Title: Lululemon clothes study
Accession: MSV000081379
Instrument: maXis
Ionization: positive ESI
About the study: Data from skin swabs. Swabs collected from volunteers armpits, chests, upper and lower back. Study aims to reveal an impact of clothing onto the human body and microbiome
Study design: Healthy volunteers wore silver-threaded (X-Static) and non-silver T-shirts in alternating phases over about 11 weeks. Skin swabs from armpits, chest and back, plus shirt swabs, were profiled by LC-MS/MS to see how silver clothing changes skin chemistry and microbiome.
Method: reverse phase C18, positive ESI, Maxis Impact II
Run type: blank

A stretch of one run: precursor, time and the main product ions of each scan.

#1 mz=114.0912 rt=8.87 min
mz,intensity
114.092,999
114.023,189

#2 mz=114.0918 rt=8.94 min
mz,intensity
114.092,999
96.643,35

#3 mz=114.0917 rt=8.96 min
mz,intensity
114.093,999
79.054,206
111.517,198
97.141,107
97.260,107

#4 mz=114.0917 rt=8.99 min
mz,intensity
114.091,999
114.110,136
114.066,127
113.075,118
114.128,95

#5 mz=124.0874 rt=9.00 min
mz,intensity
124.087,999
123.094,179
124.115,63
124.046,47
123.966,45
123.997,37

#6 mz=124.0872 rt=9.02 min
mz,intensity
124.088,999
123.092,202
123.966,50
124.042,44
124.112,37

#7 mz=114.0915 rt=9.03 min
mz,intensity
114.092,999
110.021,123

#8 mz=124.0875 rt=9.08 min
mz,intensity
124.087,999
83.059,45

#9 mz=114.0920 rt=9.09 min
mz,intensity
114.090,999
86.045,201

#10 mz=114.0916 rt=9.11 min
mz,intensity
114.091,999
114.134,268

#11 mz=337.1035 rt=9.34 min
mz,intensity
337.106,999
292.108,178
295.851,139
190.885,122
235.168,117
275.202,83
283.064,83

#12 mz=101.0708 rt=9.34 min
mz,intensity
101.072,999
100.508,294

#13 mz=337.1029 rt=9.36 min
mz,intensity
337.105,999
335.258,130
244.071,112
296.324,107
296.290,99
335.222,99
335.182,94
123.044,90
248.035,76
321.228,49
258.961,27

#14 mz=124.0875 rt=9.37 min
mz,intensity
124.089,999
107.060,67

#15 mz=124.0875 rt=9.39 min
mz,intensity
124.087,999
124.112,110
123.090,73
123.141,61

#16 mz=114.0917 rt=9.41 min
mz,intensity
114.091,999
114.053,232

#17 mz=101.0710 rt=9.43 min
mz,intensity
101.072,999
101.096,272
100.960,133

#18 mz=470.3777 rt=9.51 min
mz,intensity
470.376,999
468.354,555
287.174,500
339.135,500
82.947,425
138.908,370
175.132,370
284.813,333
306.809,277
468.540,203

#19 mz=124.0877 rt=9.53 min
mz,intensity
124.088,999
124.037,118
123.095,95
123.080,63
123.050,47
124.153,43

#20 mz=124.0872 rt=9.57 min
mz,intensity
124.087,999
123.091,126
122.833,51
124.037,33

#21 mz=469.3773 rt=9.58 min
mz,intensity
469.381,999
288.193,458
287.175,391
89.059,258
277.181,258
216.929,233
104.975,216
138.903,216
158.987,200
233.117,200
115.110,191
467.418,125

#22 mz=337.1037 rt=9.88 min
mz,intensity
337.102,999
107.973,203
296.327,195
320.065,165
226.950,143
335.189,143
254.208,90

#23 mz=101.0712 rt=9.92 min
mz,intensity
101.072,999
101.052,152
101.098,135

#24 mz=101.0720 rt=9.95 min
mz,intensity
101.072,999
100.059,169
101.093,126
99.954,42

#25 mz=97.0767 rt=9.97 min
mz,intensity
97.077,999
86.525,132

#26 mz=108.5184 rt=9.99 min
mz,intensity
98.014,999
100.013,999
97.012,698
77.022,587
89.976,571
87.004,523
84.948,460
98.967,460
89.963,444
89.004,412
89.950,412
88.026,396
94.949,396
76.928,349
90.951,349
85.931,333
106.997,270
92.953,254
